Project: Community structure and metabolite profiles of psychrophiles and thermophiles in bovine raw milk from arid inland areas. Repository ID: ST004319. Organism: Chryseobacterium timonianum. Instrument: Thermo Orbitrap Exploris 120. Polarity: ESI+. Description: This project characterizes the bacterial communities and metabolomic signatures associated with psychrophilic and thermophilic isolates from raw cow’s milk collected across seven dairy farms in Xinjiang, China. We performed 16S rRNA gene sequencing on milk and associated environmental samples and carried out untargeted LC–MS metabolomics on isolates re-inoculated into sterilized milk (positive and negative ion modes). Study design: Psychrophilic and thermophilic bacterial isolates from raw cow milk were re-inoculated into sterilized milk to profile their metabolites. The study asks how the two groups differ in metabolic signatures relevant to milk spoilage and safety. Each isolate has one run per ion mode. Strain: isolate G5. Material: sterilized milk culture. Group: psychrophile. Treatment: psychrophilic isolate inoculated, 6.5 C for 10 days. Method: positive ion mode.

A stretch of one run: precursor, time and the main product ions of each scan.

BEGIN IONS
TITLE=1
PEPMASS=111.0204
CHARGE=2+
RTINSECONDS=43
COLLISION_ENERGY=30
77.9989 307
79.4979 116
87.0042 867
88.0044 999
88.5032 377
89.0020 258
89.5069 104
97.0097 264
98.5121 127
99.5124 417
100.5101 118
113.9639 179
115.9643 104
131.9744 115
END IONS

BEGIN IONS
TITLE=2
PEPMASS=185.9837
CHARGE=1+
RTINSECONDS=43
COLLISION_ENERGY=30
55.9346 664
90.9480 178
91.9555 437
100.9671 687
114.9717 833
116.9721 186
117.9799 993
118.9429 167
119.9505 482
119.9752 471
135.9456 353
141.9588 166
163.9406 999
181.9516 360
END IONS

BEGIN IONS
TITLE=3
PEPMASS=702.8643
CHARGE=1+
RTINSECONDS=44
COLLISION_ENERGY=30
90.9768 131
158.9644 267
226.9519 999
227.9553 22
362.9270 23
END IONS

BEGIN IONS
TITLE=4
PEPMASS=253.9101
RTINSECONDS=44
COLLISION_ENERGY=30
90.9768 999
166.4743 47
184.8892 69
225.9174 50
END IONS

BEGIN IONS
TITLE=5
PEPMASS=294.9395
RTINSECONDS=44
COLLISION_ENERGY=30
50.4400 156
51.6976 129
54.2705 135
63.4012 147
86.5131 167
90.9769 999
128.3141 145
END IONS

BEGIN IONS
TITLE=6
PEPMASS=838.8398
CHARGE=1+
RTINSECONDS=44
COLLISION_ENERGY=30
90.9770 72
138.9457 34
158.9649 110
226.9236 56
226.9521 999
294.9411 62
362.9271 80
494.3633 34
589.7943 33
END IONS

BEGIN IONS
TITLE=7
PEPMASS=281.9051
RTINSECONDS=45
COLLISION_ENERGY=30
62.0774 157
90.9771 999
92.9136 144
105.8669 167
124.9949 216
138.0236 155
149.1026 179
152.9736 180
154.1439 196
231.8985 177
251.9664 174
END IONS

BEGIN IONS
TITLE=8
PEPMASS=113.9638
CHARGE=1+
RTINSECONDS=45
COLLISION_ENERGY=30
42.0339 28
44.0496 58
55.9344 22
71.9405 22
72.9373 946
90.0008 180
90.9478 999
91.0007 71
99.0062 72
100.0060 30
108.9584 346
113.9639 653
END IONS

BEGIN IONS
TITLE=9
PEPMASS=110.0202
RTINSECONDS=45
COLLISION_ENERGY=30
42.0339 195
77.9988 345
78.9990 22
86.0065 32
87.0041 999
88.0043 356
96.0094 48
97.0096 79
END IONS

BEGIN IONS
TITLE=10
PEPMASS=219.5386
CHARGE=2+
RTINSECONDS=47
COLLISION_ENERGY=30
61.0285 117
69.0338 187
73.0285 287
81.0334 103
85.0285 658
97.0288 222
127.0392 139
132.9594 86
145.0501 143
174.9691 999
176.9697 336
186.9695 145
234.9906 145
236.9912 117
END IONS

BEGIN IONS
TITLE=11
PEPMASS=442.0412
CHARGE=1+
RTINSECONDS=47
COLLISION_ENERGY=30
173.9603 165
174.9695 309
186.9704 146
198.9690 210
203.9715 108
215.9717 263
216.9799 204
233.9827 265
234.9916 180
257.9827 122
275.9937 368
277.0006 999
289.0017 139
289.1086 101
END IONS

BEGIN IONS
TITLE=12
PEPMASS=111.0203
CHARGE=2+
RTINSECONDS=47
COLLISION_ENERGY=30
77.9988 378
87.0042 999
87.5055 94
88.0043 938
88.5031 150
89.0020 235
89.5068 137
97.0097 225
98.5122 166
99.5124 379
100.5101 108
113.9638 213
115.9642 97
131.9745 151
END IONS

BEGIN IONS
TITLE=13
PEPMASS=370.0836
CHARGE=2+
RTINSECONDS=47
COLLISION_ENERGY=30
85.0286 773
97.0285 187
109.0287 84
127.0396 196
145.0503 160
174.9697 151
216.9798 105
234.9901 108
277.0011 999
278.0047 108
279.0034 146
337.0226 162
397.0425 366
399.0446 96
END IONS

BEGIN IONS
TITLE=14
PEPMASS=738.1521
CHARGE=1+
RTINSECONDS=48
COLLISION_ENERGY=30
173.9612 76
197.9618 65
203.9721 78
215.9716 111
233.9837 269
257.9832 142
275.9930 999
276.9998 488
294.0043 599
306.0052 104
337.0251 119
396.0385 127
397.0428 171
456.0589 238
END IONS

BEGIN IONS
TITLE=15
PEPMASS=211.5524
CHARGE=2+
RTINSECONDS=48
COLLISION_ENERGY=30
61.0285 187
73.0284 735
85.0286 580
97.0286 278
98.9758 349
110.0126 274
119.0178 211
143.0182 190
146.0238 347
152.0228 350
158.9968 999
161.0294 273
170.9970 231
177.0081 257
END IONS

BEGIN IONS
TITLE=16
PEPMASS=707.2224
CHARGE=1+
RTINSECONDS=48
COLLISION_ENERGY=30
104.4188 91
124.3333 91
134.1411 99
365.1038 999
501.0417 106
END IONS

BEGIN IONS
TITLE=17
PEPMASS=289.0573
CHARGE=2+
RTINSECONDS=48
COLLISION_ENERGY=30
71.3125 220
85.0286 999
97.0286 306
103.4785 225
124.2877 209
127.0395 422
130.3835 252
174.9694 813
234.9902 615
277.0003 344
294.6719 248
295.0115 270
448.3059 231
END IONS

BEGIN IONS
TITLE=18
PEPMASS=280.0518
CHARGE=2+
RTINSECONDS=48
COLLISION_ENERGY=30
67.0549 115
81.0703 113
85.0285 326
97.0287 154
149.0237 999
150.0266 108
161.0287 125
174.9694 352
179.8291 109
186.9695 177
191.0394 119
198.9702 180
234.9911 157
277.0007 318
END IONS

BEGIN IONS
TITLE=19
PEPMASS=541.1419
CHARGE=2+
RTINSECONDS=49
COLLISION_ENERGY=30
114.4813 463
277.0031 475
311.0728 441
389.9368 723
397.0458 999
478.1144 409
553.9201 457
604.4720 430
672.0065 495
END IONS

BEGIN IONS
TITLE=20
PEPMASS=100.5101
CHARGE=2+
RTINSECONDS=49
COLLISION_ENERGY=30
54.2393 86
55.0547 93
59.0604 999
60.0445 137
79.0180 402
83.0129 87
88.0045 376
88.5036 153
89.0020 270
97.0101 198
98.0077 116
112.5065 113
121.2953 95
127.8125 92
END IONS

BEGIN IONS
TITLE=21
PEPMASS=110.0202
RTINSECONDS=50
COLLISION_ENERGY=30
42.0339 209
77.9989 341
78.9990 24
86.0065 37
87.0041 999
88.0043 289
96.0095 43
97.0097 72
END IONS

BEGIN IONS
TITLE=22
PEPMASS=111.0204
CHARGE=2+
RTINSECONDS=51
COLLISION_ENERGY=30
77.9988 355
87.0041 999
87.5055 108
88.0043 859
88.5030 133
89.0020 216
89.5068 172
97.0097 215
98.5121 204
99.5124 400
100.5100 103
113.9638 207
115.9642 82
131.9744 152
END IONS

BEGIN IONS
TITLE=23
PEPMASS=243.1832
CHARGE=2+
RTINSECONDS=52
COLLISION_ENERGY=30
57.0700 51
62.0602 220
81.0700 79
85.0649 50
102.0915 999
103.0949 45
123.1170 360
193.1388 186
202.1079 91
243.1834 119
302.1967 477
303.2002 81
345.2392 86
424.3067 77
END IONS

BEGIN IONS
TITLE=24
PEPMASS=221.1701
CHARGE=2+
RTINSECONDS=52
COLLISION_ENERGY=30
58.0653 706
62.0602 297
81.0700 156
102.0916 999
123.1171 669
124.1205 61
140.1436 121
163.0394 140
171.1257 113
221.1706 227
258.1706 874
259.1738 121
302.1966 180
380.2803 150
END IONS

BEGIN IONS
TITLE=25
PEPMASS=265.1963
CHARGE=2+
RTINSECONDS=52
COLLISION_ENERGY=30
62.0603 256
81.0701 143
102.0915 999
123.1171 522
144.1029 132
146.1176 362
164.6090 112
193.1389 236
202.1083 126
215.1514 103
265.1978 182
302.1989 277
346.2248 516
347.2270 113
END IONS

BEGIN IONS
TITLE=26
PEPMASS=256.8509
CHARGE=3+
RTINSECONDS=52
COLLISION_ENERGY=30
81.0701 258
84.0807 96
85.0650 123
102.0915 999
123.1171 764
143.0944 225
145.0495 89
164.6105 100
193.1391 531
193.6414 93
202.1079 502
302.1970 454
324.2177 87
345.2398 232
END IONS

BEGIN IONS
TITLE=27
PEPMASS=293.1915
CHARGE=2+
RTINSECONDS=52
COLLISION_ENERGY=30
62.0602 118
81.0701 134
102.0916 662
123.1171 524
143.0945 286
145.0496 136
193.1388 553
193.6403 113
202.1078 999
208.8835 189
226.8939 192
270.8399 269
302.1969 233
324.2178 113
END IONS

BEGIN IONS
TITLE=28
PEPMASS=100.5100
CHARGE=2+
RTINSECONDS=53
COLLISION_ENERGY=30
55.0180 116
55.0545 202
56.9649 73
59.0605 999
60.0446 143
67.5099 119
70.0128 106
72.0445 134
79.0179 536
83.0494 137
88.0044 160
88.0235 162
89.0022 89
97.0096 168
END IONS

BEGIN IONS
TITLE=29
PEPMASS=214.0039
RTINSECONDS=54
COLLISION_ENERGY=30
64.6348 901
91.4201 965
114.9704 980
123.6303 944
202.9288 999
END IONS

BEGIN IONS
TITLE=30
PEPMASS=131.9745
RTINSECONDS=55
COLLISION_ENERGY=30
44.0496 31
69.0701 37
72.9372 49
77.9616 20
85.0478 34
86.0965 999
87.0999 24
88.0042 67
89.0022 31
89.9404 23
90.8705 22
90.9034 154
113.9641 64
131.9749 25
END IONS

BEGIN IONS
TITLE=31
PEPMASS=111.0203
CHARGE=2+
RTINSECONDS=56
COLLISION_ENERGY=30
77.9989 404
87.0042 999
87.5055 102
88.0043 767
88.5030 108
89.0020 179
89.5069 169
97.0097 176
98.5122 203
99.5124 357
100.5101 101
113.9639 220
115.9643 82
131.9745 140
END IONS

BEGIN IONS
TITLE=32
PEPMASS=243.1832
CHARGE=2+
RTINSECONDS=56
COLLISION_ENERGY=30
57.0700 65
62.0602 207
81.0700 71
85.0650 44
102.0915 999
103.0953 52
123.1170 379
128.1073 64
193.1393 152
202.1083 100
243.1811 121
302.1968 428
345.2403 68
424.3054 66
END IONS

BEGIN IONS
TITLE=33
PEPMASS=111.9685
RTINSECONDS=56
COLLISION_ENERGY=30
42.0340 225
70.9419 23
78.9990 86
79.9967 54
88.0044 999
89.0021 506
90.0008 38
95.0122 23
97.0097 267
98.0074 128
100.0117 40
END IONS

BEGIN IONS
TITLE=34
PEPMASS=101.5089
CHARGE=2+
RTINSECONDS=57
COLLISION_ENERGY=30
56.9649 216
58.5046 103
59.0605 58
67.5101 166
70.0127 351
76.5153 56
79.0180 999
79.5199 25
81.5208 30
85.0287 32
86.0261 24
88.0233 262
90.5260 86
99.5311 30
END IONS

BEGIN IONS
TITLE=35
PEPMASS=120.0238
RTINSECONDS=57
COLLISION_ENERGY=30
65.8383 264
67.5578 251
120.0240 999
END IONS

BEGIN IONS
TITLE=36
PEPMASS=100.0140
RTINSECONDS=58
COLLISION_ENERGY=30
44.0133 214
45.0472 180
59.0603 999
88.0043 489
97.0100 414
END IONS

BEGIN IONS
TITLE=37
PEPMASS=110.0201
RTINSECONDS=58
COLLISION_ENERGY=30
42.0340 213
68.9934 27
77.0012 23
77.9988 579
78.9989 25
85.0067 40
86.0065 38
87.0041 999
88.0043 307
94.0119 49
97.0096 46
98.0145 41
107.0198 30
110.0202 87
END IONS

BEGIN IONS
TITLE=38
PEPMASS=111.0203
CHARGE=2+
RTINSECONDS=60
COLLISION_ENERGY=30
77.9988 488
87.0041 999
87.5054 102
88.0043 720
88.5030 96
89.0020 180
89.5068 224
90.5069 83
97.0097 144
98.5121 219
99.5124 367
100.5100 97
113.9638 249
131.9744 164
END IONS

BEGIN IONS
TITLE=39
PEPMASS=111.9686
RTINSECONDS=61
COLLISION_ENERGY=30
42.0340 196
70.9420 29
78.9990 77
79.9968 29
88.0044 999
89.0021 486
90.0008 37
97.0097 282
98.0074 131
100.0114 39
END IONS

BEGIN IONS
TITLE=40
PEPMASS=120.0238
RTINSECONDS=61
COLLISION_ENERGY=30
42.0376 174
78.9303 236
103.0537 185
120.0239 999
END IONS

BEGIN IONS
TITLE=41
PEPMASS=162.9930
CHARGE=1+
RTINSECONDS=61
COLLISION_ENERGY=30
67.4538 532
83.1828 547
139.9821 999
END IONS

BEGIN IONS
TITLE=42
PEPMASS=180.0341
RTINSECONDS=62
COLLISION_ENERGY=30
44.0375 114
111.9688 293
127.9805 343
143.0027 202
155.9751 294
157.0181 999
158.0173 707
END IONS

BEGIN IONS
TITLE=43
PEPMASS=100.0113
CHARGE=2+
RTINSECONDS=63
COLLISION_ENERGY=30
53.0355 221
59.0604 999
79.0175 260
81.5780 198
82.4886 212
88.0045 669
89.0018 319
125.2159 215
167.5049 204
173.6584 222
END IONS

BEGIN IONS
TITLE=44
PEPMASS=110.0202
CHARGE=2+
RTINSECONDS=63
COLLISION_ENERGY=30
77.9988 416
78.5000 21
86.0065 39
87.0041 999
87.5054 57
88.0043 226
89.5068 99
96.0094 33
97.0097 51
98.5121 141
99.5123 82
113.9638 208
115.9644 24
131.9744 108
END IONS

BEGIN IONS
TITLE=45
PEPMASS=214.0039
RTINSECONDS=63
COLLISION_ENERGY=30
48.5452 983
174.6682 977
189.0085 999
END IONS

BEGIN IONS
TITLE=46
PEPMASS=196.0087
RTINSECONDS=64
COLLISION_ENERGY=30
45.0336 407
126.9721 287
130.9823 281
131.9512 350
144.9976 999
154.9838 178
172.9937 556
191.8919 190
END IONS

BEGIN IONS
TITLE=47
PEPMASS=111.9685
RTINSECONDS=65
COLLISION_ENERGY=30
42.0340 185
70.9420 40
78.9990 73
79.9967 37
88.0044 999
89.0020 455
90.0007 34
97.0097 287
98.0073 170
100.0112 31
END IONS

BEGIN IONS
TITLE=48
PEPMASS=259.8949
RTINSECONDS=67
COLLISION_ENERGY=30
56.0870 843
115.0607 781
140.1761 866
198.8965 999
222.0360 839
END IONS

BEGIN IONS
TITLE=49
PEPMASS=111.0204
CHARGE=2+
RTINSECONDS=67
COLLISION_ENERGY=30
77.9988 365
78.9990 61
87.0041 999
87.5054 96
88.0043 612
88.5031 94
89.0019 138
89.5068 62
97.0096 142
98.5121 113
99.5124 194
113.9638 236
115.9642 70
131.9744 99
END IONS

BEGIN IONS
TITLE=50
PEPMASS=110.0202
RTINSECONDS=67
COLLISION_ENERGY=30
42.0339 184
77.9988 356
86.0065 32
87.0041 999
88.0043 222
96.0094 41
97.0096 63
END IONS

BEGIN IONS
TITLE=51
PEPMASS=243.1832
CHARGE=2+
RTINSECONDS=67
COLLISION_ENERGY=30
57.0700 258
62.0601 179
85.0649 218
102.0915 805
123.1170 360
164.6099 171
173.1230 129
193.1388 999
193.6406 224
202.1077 480
243.1834 107
302.1966 194
324.2176 169
345.2391 453
END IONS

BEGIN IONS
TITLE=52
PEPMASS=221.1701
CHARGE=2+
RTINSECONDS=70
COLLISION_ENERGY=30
55.4839 103
57.0701 150
58.0652 712
85.0653 140
119.0493 198
123.1168 222
140.1439 309
142.5969 115
163.0391 374
171.1257 999
171.6272 149
178.1236 223
202.1075 267
301.2142 153
END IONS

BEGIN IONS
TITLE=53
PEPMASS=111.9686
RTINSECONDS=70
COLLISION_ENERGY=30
42.0340 198
70.9420 30
78.9989 64
79.9967 23
88.0044 999
89.0021 479
90.0006 31
97.0097 279
98.0074 142
100.0121 33
END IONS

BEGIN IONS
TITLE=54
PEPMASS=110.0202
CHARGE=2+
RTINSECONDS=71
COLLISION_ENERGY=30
77.9989 407
86.0066 32
87.0042 999
87.5054 53
88.0043 177
89.5068 98
96.0094 32
97.0097 44
98.5122 137
99.5124 65
113.9639 209
131.9744 103
END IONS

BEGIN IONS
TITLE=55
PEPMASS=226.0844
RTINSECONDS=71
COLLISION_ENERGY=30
94.0736 856
166.0589 999
END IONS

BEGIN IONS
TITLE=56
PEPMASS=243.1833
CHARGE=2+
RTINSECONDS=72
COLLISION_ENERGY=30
102.0914 639
105.2131 153
123.1176 195
173.1230 153
193.1393 999
202.1076 290
243.1837 172
323.2170 132
345.2397 210
END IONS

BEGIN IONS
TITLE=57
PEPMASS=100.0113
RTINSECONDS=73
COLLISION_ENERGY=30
43.0181 309
56.0622 261
59.0606 999
88.0043 892
END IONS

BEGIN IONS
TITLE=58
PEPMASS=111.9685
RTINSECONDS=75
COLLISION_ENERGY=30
42.0339 199
70.9421 27
78.9989 95
79.9966 45
88.0043 999
89.0020 452
90.0006 33
97.0097 261
98.0073 152
100.0117 39
END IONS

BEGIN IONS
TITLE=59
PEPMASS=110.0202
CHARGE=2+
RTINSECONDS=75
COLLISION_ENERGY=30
77.9988 410
86.0065 37
87.0041 999
87.5054 52
88.0043 185
89.5068 107
96.0094 31
97.0096 47
98.5121 153
99.5123 71
113.9638 213
131.9744 116
END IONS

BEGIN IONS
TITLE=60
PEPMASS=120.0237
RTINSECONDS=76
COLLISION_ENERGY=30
55.9897 197
57.0334 194
73.0845 193
120.0235 999
END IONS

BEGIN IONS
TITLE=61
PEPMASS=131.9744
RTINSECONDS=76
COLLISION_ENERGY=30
44.0497 37
69.0702 38
71.9296 63
72.9374 120
86.0966 999
88.0044 61
89.9399 208
90.9477 25
107.9510 135
113.9637 88
125.9613 69
131.9735 25
END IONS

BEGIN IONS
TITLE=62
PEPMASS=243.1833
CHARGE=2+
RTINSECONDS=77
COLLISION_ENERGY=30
62.0603 307
79.3222 89
83.2127 81
102.0915 999
123.1171 441
127.8632 79
149.8305 76
193.1392 101
199.4243 80
283.2566 86
302.1954 546
393.3893 95
424.3086 92
462.5969 86
END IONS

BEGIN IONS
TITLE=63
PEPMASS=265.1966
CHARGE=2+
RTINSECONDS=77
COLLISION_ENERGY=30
74.3903 219
99.4774 209
102.0914 436
119.4371 228
175.6785 238
193.1391 999
201.3051 275
202.1084 557
270.8365 231
450.8268 232
END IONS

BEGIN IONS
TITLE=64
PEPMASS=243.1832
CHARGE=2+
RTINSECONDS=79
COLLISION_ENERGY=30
62.0602 196
81.0699 70
84.0810 23
102.0915 999
103.0950 95
123.1171 339
124.1207 51
128.1074 45
243.1835 73
302.1971 399
303.2007 146
304.2028 20
424.3078 58
425.3105 31
END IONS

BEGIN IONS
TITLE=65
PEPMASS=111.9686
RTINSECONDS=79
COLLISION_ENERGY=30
42.0340 192
70.9421 27
78.9989 72
79.9966 30
88.0044 999
89.0021 474
90.0009 34
97.0097 297
98.0074 145
100.0124 39
END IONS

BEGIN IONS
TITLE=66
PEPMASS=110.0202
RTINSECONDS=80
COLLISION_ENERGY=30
42.0339 190
77.9988 380
86.0066 34
87.0041 999
88.0043 165
96.0095 36
97.0097 39
END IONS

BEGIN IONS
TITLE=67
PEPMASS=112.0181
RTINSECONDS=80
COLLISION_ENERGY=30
42.0340 221
70.9420 41
78.9990 70
79.9966 50
88.0044 999
89.0020 632
90.0008 53
97.0097 300
98.0074 167
100.0115 58
END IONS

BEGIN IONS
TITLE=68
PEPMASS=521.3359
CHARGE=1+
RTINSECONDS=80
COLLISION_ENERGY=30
102.0918 303
302.1974 165
469.0379 104
485.3593 999
END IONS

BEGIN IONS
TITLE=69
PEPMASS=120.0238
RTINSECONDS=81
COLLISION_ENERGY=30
74.9239 289
120.0242 999
END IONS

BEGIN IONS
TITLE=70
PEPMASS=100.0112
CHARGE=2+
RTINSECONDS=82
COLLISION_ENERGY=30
48.6628 305
59.0606 999
72.9904 365
76.0743 366
87.2255 298
88.0042 667
97.0099 368
114.7299 322
130.2746 322
END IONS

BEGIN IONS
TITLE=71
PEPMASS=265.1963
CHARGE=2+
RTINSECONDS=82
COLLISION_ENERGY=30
61.8414 336
102.0919 552
146.1180 820
193.1385 534
202.1093 801
215.1521 999
215.6549 558
389.2666 472
511.8457 359
END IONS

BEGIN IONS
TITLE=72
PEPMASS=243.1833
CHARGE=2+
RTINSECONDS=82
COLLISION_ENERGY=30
62.0602 202
81.0700 73
102.0916 999
103.0950 98
123.1171 330
124.1205 59
128.1073 39
243.1835 69
302.1969 409
303.2003 148
304.2029 23
424.3073 59
425.3107 36
END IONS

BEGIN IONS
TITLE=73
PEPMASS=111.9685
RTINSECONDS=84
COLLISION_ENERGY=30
42.0339 176
70.9418 32
78.9989 69
79.9967 41
88.0043 999
89.0020 507
90.0006 39
97.0096 316
98.0073 156
100.0111 36
END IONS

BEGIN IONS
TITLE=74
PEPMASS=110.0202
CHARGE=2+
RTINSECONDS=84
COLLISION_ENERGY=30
77.9988 527
86.0065 34
87.0041 999
87.5053 54
88.0043 185
89.5068 322
98.0145 39
98.5121 273
99.5123 106
110.0202 106
113.9638 249
118.5278 35
131.9744 175
154.9905 49
END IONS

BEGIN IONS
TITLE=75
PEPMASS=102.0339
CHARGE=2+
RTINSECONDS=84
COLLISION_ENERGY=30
56.9649 224
58.5047 100
59.0605 23
61.0076 20
67.5100 172
70.0127 341
76.5155 34
79.0180 999
79.5198 43
81.5207 35
85.0285 22
88.0233 259
90.5259 80
END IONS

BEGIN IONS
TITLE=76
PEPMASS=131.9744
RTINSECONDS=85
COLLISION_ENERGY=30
44.0496 34
69.0700 44
71.9294 64
72.9375 87
86.0965 999
87.1003 34
88.0042 63
89.9399 336
90.9034 35
90.9478 37
97.0084 46
107.9507 203
113.9639 98
125.9612 56
END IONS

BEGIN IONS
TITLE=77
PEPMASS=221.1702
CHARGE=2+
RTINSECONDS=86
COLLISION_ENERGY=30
58.0653 999
62.0603 257
70.5669 77
81.0701 137
102.0916 946
119.0495 190
123.1168 524
178.1230 221
221.1708 300
246.7264 82
258.1711 753
259.9563 90
302.1989 161
380.2827 109
END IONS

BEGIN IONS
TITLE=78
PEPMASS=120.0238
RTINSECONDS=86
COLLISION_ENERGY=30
65.9910 248
87.0867 272
91.0541 236
97.0074 241
108.1245 277
120.0240 999
END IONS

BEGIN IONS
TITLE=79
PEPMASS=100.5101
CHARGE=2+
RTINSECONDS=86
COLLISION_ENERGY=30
46.7101 142
56.9652 231
57.7877 174
59.0605 999
70.0128 359
79.0179 769
83.0130 161
92.8699 177
132.8420 179
159.9884 144
END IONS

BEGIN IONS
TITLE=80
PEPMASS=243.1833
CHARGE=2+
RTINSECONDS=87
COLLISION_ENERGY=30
62.0602 200
81.0700 76
102.0916 999
103.0950 44
123.1171 331
124.1204 23
128.1072 44
243.1837 106
302.1969 504
303.1999 80
424.3060 68
END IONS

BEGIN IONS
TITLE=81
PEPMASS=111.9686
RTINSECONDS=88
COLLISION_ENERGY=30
42.0340 211
70.9419 34
78.9991 103
79.9966 42
88.0044 999
89.0021 473
90.0006 27
97.0097 254
98.0075 133
100.0118 36
END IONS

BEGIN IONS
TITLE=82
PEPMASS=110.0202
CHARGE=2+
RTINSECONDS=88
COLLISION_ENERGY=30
77.9989 522
86.0066 33
87.0041 999
87.5054 53
88.0043 186
89.5068 320
98.0145 36
98.5122 271
99.5124 111
110.0202 102
113.9639 255
118.5279 31
131.9744 169
154.9905 47
END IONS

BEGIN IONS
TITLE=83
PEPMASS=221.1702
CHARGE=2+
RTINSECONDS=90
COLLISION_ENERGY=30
58.0653 735
62.0602 305
81.0700 173
102.0915 999
119.0493 58
123.1171 619
124.1204 57
140.1436 79
178.1230 90
221.1703 210
258.1706 851
259.1736 112
302.1966 200
380.2803 164
END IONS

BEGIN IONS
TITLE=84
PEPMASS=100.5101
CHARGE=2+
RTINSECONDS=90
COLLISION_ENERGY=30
55.0546 205
56.9650 237
59.0607 999
59.1125 239
67.5100 277
69.9886 188
70.0128 431
71.4056 238
79.0180 935
82.9203 209
83.0134 268
88.0047 420
88.0233 643
END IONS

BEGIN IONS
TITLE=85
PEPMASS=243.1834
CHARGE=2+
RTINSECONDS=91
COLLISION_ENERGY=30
60.8283 127
90.3815 149
102.0914 999
123.1171 383
141.0024 122
145.9087 141
150.4788 129
182.7629 128
302.1967 471
450.5056 144
END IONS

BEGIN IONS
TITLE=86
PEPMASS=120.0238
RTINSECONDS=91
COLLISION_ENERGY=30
46.9412 195
73.0837 217
112.0686 223
120.0233 999
END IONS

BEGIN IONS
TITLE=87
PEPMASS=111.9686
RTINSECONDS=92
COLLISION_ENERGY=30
42.0340 196
70.9418 34
78.9990 79
79.9967 38
88.0044 999
89.0021 503
90.0006 31
97.0097 317
98.0074 159
100.0118 38
END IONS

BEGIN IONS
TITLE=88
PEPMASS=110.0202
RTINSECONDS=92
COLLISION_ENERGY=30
42.0340 186
68.9934 24
77.9989 514
86.0066 33
87.0041 999
88.0043 180
97.0097 31
98.0145 36
99.0136 22
107.0198 27
110.0202 81
END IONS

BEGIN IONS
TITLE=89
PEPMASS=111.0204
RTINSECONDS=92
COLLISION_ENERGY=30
42.0340 222
77.9989 370
78.9989 35
87.0042 999
88.0044 436
89.0021 122
96.0094 41
97.0097 120
98.0073 26
END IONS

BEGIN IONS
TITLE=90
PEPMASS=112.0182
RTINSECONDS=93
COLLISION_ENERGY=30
42.0340 235
70.9418 44
78.9990 83
79.9967 54
88.0044 999
89.0021 578
90.0008 45
97.0098 280
98.0074 186
100.0116 46
END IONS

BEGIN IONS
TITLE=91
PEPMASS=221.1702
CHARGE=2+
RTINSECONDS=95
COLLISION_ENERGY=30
53.9122 109
58.0653 929
62.0603 329
102.0915 862
115.8832 120
119.0493 209
123.1170 605
163.0393 214
178.1224 246
221.1703 229
233.8438 126
258.1711 999
303.2018 108
380.2836 138
END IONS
